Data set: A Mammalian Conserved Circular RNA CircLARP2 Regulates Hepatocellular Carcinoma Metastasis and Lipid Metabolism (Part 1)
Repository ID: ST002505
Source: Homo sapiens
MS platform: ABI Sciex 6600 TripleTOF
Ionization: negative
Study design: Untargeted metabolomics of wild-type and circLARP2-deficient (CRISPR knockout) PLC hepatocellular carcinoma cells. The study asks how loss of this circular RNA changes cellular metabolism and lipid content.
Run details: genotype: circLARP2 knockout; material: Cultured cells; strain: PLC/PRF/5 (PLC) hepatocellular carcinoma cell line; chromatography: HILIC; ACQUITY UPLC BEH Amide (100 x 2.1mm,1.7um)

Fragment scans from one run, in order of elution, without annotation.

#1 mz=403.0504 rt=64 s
strong (>30%): 353.0470
medium (5-30%): 385.0373 359.0656 352.0392 341.0481 331.0566 331.0413 299.0043 289.1016 273.0952 195.0394 96.9632 93.0315 80.9680 80.9161 79.9584 78.9127 59.0147

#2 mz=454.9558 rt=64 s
strong (>30%): 353.0443
medium (5-30%): 375.0257 354.0483

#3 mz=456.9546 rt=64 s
strong (>30%): 353.0443
medium (5-30%): 375.0229 355.0405 354.0483

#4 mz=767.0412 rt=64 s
strong (>30%): 375.0229 353.0496
medium (5-30%): 767.0521 391.0048 355.0458 354.0457

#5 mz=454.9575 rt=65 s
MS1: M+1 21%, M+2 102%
strong (>30%): 353.0496
medium (5-30%): 375.0284 354.0536

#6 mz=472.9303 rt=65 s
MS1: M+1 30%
strong (>30%): 353.0464
medium (5-30%): 371.0681 355.0558 354.0557
weak (<5%): 391.0041

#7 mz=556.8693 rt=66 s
strong (>30%): 353.0517
medium (5-30%): 455.9469 454.9543 375.0168 371.0627 355.0452 354.0609 354.0477 180.8257 129.0599

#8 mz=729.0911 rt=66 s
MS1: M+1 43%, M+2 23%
strong (>30%): 729.0911 353.0490
medium (5-30%): 375.0277 354.0557

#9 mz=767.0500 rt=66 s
strong (>30%): 767.0507 729.0834 375.0359 353.0437
medium (5-30%): 730.0930 717.5198 456.9555 454.9393 391.0125
weak (<5%): 730.0551 479.9455 478.9271 457.9473 376.0243 354.0477 303.2318 184.8250

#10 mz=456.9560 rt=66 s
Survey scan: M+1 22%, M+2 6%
strong (>30%): 353.0490
medium (5-30%): 375.0250 355.0478 354.0504

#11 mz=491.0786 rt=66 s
strong (>30%): 375.0305 353.0464
medium (5-30%): 354.0504
weak (<5%): 371.0546 355.0425 80.9147 78.9200

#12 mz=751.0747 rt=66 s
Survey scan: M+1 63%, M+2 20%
strong (>30%): 751.0703 375.0277
medium (5-30%): 376.0407 353.0464
weak (<5%): 353.0332

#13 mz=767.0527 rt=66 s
strong (>30%): 375.0305
medium (5-30%): 751.0895 751.0549 717.5010 457.9503 456.9525 390.9902 376.0298 355.0558 353.0517 303.2294
weak (<5%): 478.9117 458.9461 454.9363 375.0631 355.0399 354.0424 184.8154

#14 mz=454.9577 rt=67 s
strong (>30%): 353.0436
medium (5-30%): 375.0276 354.0502

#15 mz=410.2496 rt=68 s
strong (>30%): 375.0222 353.0462
medium (5-30%): 78.9200
weak (<5%): 236.1050 80.9172 59.0124

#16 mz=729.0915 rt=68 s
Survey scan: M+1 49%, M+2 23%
strong (>30%): 729.0831 353.0489
medium (5-30%): 375.0303 354.0529

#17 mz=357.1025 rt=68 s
strong (>30%): 357.0973 243.0318 79.9545
medium (5-30%): 329.0445 277.1477 233.1499 129.0550 94.0369 93.0340 81.9532 80.9640 78.9188 61.9883 59.0135
weak (<5%): 275.0977 264.0224 196.0509 163.0767

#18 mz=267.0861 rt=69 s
strong (>30%): 129.0550 115.0418
medium (5-30%): 182.8322 151.0359 137.0232 98.9587 96.9575 80.9185 78.9163 61.9872
weak (<5%): 226.0326 119.0488 93.0354 80.9640 71.0503 61.9916 59.0167 59.0113

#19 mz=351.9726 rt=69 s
strong (>30%): 273.0924 195.0429 93.0340 79.9570
medium (5-30%): 289.0867 272.0832 271.0782 197.0615 184.0482 157.0012 80.9666
weak (<5%): 325.0549 288.0698 287.0643 245.0931 243.0822 181.0676 180.0555

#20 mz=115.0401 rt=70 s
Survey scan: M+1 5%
strong (>30%): 97.9340

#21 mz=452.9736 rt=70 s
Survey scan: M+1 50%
strong (>30%): 352.0332
medium (5-30%): 434.9516 392.9932 389.0033 370.9896 369.9915 353.0463 351.0163 342.0083 80.9173 78.9188
weak (<5%): 344.9327 286.0700 281.0020 280.9761 96.9603 80.9261 79.9532

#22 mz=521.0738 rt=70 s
strong (>30%): 391.0124 353.0490
medium (5-30%): 352.0438 80.9160 78.9188
weak (<5%): 393.0099 392.9904 392.0188 389.7797 375.0358 354.0450 341.9797 182.8208 80.9248

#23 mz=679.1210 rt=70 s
strong (>30%): 375.0331
medium (5-30%): 555.9722 528.0990 527.0823 527.0372 456.9615 454.9692 391.0040 377.0304 376.0352 354.0503 353.0622 353.0516 184.8173 182.8284

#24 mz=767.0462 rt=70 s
strong (>30%): 767.0506 375.0331
medium (5-30%): 478.9393 456.9554 391.0013 376.0324 353.0490 353.0305

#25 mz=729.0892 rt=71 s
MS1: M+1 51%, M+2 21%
strong (>30%): 729.0840 353.0466
medium (5-30%): 375.0280 354.0506

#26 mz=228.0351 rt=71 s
strong (>30%): 148.0240 79.9570
medium (5-30%): 228.0314 120.0521 120.0414 113.0656 106.9805 99.0217 96.9562 80.9654 80.9148 78.9213 76.9552 75.9428 69.0126 61.9883 59.0103 41.9978

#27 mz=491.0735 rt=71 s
strong (>30%): 375.0280 353.0466
medium (5-30%): 129.0536
weak (<5%): 376.0382 354.0480 187.0150 80.9173 78.9188

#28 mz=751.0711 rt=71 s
strong (>30%): 751.0631 375.0280
weak (<5%): 353.0493

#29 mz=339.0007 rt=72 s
strong (>30%): 80.9173
medium (5-30%): 183.0147 129.0551 115.0253 78.9188 59.0146
weak (<5%): 201.0085 187.0111 61.9883

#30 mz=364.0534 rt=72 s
strong (>30%): 358.1153 174.0560 149.0703 132.0493 129.0519 96.9604 80.9173 78.9176
medium (5-30%): 275.0722 255.1013 212.0063 169.0904 163.8961 137.0760 134.0412 114.0358 80.9666 59.0135

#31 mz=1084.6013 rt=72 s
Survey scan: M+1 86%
strong (>30%): 1084.5898 353.0466
medium (5-30%): 751.0707 354.0373 353.0756 353.0122

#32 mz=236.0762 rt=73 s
strong (>30%): 177.0928 116.0524 63.9642
medium (5-30%): 192.1166 148.0548 79.9558
weak (<5%): 218.0911 217.0858 190.0984 188.1120 126.1269 80.9667 80.9212

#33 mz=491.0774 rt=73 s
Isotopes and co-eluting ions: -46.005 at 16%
strong (>30%): 375.0337 353.0416
medium (5-30%): 78.9164
weak (<5%): 187.0093 182.8210 129.0520 80.9148

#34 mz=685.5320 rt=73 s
strong (>30%): 376.0248 375.0282 353.0548
medium (5-30%): 634.4084 518.1628 479.9308 454.9489 371.0524 355.0430 354.0455 253.2220

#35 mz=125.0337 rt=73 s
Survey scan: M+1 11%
strong (>30%): 41.9987
weak (<5%): 96.9632 81.9508 79.9583 67.0298 61.9928 61.9861

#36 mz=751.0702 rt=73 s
strong (>30%): 751.0636 375.0282
medium (5-30%): 376.0303

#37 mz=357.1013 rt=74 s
strong (>30%): 233.1571 79.9572
medium (5-30%): 329.0429 277.1438 243.0413 163.0754 129.0586 94.0345 82.9614 81.9509 61.9940 61.9873 59.0115
weak (<5%): 93.0343 81.9585 80.9630 80.9162 78.9202

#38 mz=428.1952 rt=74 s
strong (>30%): 393.0082 354.0487 353.0447 298.9949 129.0602
medium (5-30%): 392.0089 390.9996 371.0502 357.1170 357.0931 355.0488 166.0984 116.9261 115.0406 80.9175 78.9177 61.9862 59.0115

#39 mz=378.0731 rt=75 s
strong (>30%): 78.9190
medium (5-30%): 259.9181 236.1057 221.1525 93.0357 80.9162 61.9896
weak (<5%): 298.9998 298.1476 277.0175 129.0538 96.9578

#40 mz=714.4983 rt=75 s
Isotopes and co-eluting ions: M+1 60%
strong (>30%): 375.0451 375.0260 353.0553 353.0341 281.2502 279.2343 253.2134 220.8329
medium (5-30%): 585.0157 527.0742 492.9098 456.9568 433.0034 267.2454 255.2388 251.2006 182.8251 78.9190

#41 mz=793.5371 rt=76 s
strong (>30%): 744.5593 743.5474 61.9873
medium (5-30%): 742.5669 742.5248 719.5331 716.5172 375.0342 353.0553 303.2351 301.2198 281.2502 255.2500 255.2298 163.8965 163.8857 129.0570 115.0391

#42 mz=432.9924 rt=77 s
strong (>30%): 375.0259 281.1064 129.0538
medium (5-30%): 209.1114 169.0524 153.0530 151.0380 80.9187 78.9202
weak (<5%): 376.0389 167.0160 160.8455 158.8469 116.9124

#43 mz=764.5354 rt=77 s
strong (>30%): 690.5077 454.9554 375.0205 353.0446 303.2277 301.2173
medium (5-30%): 690.5520 687.5349 558.8565 456.9567 454.9404 376.0225 375.0396 354.0512 281.2454 281.1041 129.0506 61.9884

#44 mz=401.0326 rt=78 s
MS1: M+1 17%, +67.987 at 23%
strong (>30%): 329.0522
medium (5-30%): 129.0583 80.9135 79.9582 59.0157
weak (<5%): 357.0337 330.0521 328.0131 301.0434 262.0308 169.0976 78.9163

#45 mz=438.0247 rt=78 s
strong (>30%): 353.0464
medium (5-30%): 375.0305
weak (<5%): 354.0451

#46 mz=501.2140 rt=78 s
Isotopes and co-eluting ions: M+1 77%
strong (>30%): 501.2101 353.0517
medium (5-30%): 375.0359 375.0005 354.0478 351.9410 192.0502 129.0535 96.9603 74.0047

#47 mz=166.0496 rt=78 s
strong (>30%): 108.0442 80.9174 61.9895
medium (5-30%): 92.0259 79.9596 45.9951
weak (<5%): 151.0361 136.0531 136.0416 122.0263 120.0230 108.0208 92.0488 41.9996

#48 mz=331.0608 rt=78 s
strong (>30%): 129.0505 61.9917 57.9733
medium (5-30%): 258.9129 236.1076 224.9252 224.8999 221.1563 220.1440 136.0531 96.9535 92.0259 91.0526 87.0117 80.9654 80.9174 59.0114 44.9990

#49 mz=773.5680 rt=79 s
strong (>30%): 375.0337 328.2400 327.2302 281.2522
medium (5-30%): 771.1083 700.5308 433.9770 398.0294 376.0248 281.2357

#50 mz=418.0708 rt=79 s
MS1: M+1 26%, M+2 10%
strong (>30%): 192.0504 129.0568 61.9873 59.0168
medium (5-30%): 375.0337 282.2499 277.0148 267.0819 222.0579 171.0605 163.8962 146.9660 116.9305 115.0419 80.9148 78.9176 74.0084 60.0185

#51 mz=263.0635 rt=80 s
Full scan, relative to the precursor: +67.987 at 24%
strong (>30%): 111.0207
medium (5-30%): 41.9988
weak (<5%): 150.0381 61.9873

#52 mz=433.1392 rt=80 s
strong (>30%): 375.0396 129.0538
medium (5-30%): 376.0280 281.1041 209.1154 169.0469 153.0513 151.0380

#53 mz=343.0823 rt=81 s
strong (>30%): 283.2589 265.2299 219.1363 129.0601 80.9667 80.9212 78.9177 59.0125
medium (5-30%): 217.1212 213.0103 149.0637 116.9275 96.9633 80.9111 79.9597 74.0230 61.9862 41.9987

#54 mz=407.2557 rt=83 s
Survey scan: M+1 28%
strong (>30%): 407.2544 239.2376 167.0102 110.9805 78.9600
medium (5-30%): 375.2266 192.0502 129.0567 108.0455 80.9186 59.0114
weak (<5%): 363.0193 146.9659 104.9742 78.9188 74.0035

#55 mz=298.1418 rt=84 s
strong (>30%): 166.0984
medium (5-30%): 146.0240 130.0566 129.0554 80.9162 78.9177 61.9884 59.0158
weak (<5%): 145.0375 134.0448 119.9446 116.0465 111.0162 102.0268 98.0233 85.0296 82.0400 42.0015

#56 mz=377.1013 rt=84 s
strong (>30%): 273.0815 271.0790 181.0567 129.0538 96.9606 80.9149 61.9884
medium (5-30%): 311.0659 181.0681 180.0560 166.0984 116.9230 115.0391 96.9509 79.9610 78.9127 59.0126 41.9969

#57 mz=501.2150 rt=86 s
strong (>30%): 501.2109
medium (5-30%): 353.0443 192.0466
weak (<5%): 375.0256 355.0590 355.0405 354.0509 267.0843 212.1497 193.0468 171.1303 163.8945 144.0272 129.0537 115.0359 96.9605 80.9174 74.0048

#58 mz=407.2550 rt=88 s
strong (>30%): 407.2605 239.2335 167.0086 110.9851 78.9601
medium (5-30%): 375.2379 375.2189 129.0553 80.9161
weak (<5%): 179.0580 168.0198 137.0942 136.9955 129.0617 115.0344 111.0176 78.9164 59.0114

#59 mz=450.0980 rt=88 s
strong (>30%): 390.9964 376.0304 375.0257 287.1386 242.9972 199.0155 61.9873
medium (5-30%): 407.2492 377.0229 282.2476 239.2357 174.0507 169.0961 167.0013 149.0619 129.0537 117.9569 114.0389

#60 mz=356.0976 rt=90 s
strong (>30%): 134.0478
medium (5-30%): 290.0913 274.0921 94.0398 93.0369 81.9533 59.0157

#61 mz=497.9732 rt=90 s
strong (>30%): 375.0335 356.0443 353.0440 134.0462
medium (5-30%): 418.2133 377.0417 377.0226 374.9981 356.0205 355.0481 328.0566 290.0841 273.0811 267.0726 196.0452 163.0679 129.0552 61.9861

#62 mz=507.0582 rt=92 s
strong (>30%): 390.9966 377.0367 375.0285 355.0512 354.0511 353.0524
medium (5-30%): 393.0107 376.0305 282.2477 129.0585
weak (<5%): 392.0030 378.0359 352.0392 279.2247 187.0095 174.0600 115.0375 61.9851

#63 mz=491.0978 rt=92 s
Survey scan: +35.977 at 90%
strong (>30%): 375.0313 353.0472
medium (5-30%): 376.0334

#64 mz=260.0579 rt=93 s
strong (>30%): 89.0061 87.9989
medium (5-30%): 126.0008 115.0375 114.9833 111.9316 108.0414 101.0046 96.0454 86.9855 81.0363 72.9786 66.0374 61.9873 59.0136 58.9964 57.9712 41.9969

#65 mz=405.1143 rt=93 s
strong (>30%): 129.0570 115.0375
medium (5-30%): 405.1170 343.0519 267.0799 253.0680 204.9264 195.0984 155.0376 139.0326 119.9431 96.9564 81.9585 81.9496 78.9602 78.9190 61.9895 59.0104

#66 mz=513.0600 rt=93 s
strong (>30%): 375.0286
medium (5-30%): 376.0279 353.0340

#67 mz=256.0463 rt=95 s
strong (>30%): 239.1597 201.8264 195.1709 172.9957 170.9889 108.0150 96.9619 79.9584 61.9906 41.9987

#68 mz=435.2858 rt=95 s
strong (>30%): 376.0359 375.0284
medium (5-30%): 167.0105
weak (<5%): 377.0284 78.9601

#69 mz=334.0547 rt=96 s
strong (>30%): 74.0072
medium (5-30%): 290.0533 249.0382 193.0468 192.0524 166.1001 134.0528 115.0375 96.9605 75.0054 71.9952 61.9862
weak (<5%): 135.0454 89.0061 80.9655 78.9202 59.0136 41.9951

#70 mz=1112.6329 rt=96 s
strong (>30%): 353.0466
weak (<5%): 355.0507

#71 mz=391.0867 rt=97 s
strong (>30%): 271.0761 192.0444 74.0071
medium (5-30%): 327.0342 272.0880 255.2315 243.0824 241.0711 171.0566 129.0535 115.0343 59.0157
weak (<5%): 153.0041 117.0398 79.9533 61.9938 61.9817 59.0071

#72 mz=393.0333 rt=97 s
strong (>30%): 391.0016 283.0765 271.0761 241.0645 192.0483 115.0388 59.0125
medium (5-30%): 357.1188 289.0917 283.0907 243.0758 241.0798 194.0416 171.0621 129.0551 96.9604 80.9110 74.0047

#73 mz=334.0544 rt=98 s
strong (>30%): 134.0463 74.0048
medium (5-30%): 290.0581 193.0586 166.0965 115.0375 111.0191

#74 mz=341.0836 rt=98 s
strong (>30%): 341.0845
medium (5-30%): 281.2477 257.0016 239.0076 225.0624 193.0508 166.1074 146.0817 146.0698 129.0553 117.0248 115.0360 96.9411 91.0526 89.0180 74.0048 59.0158
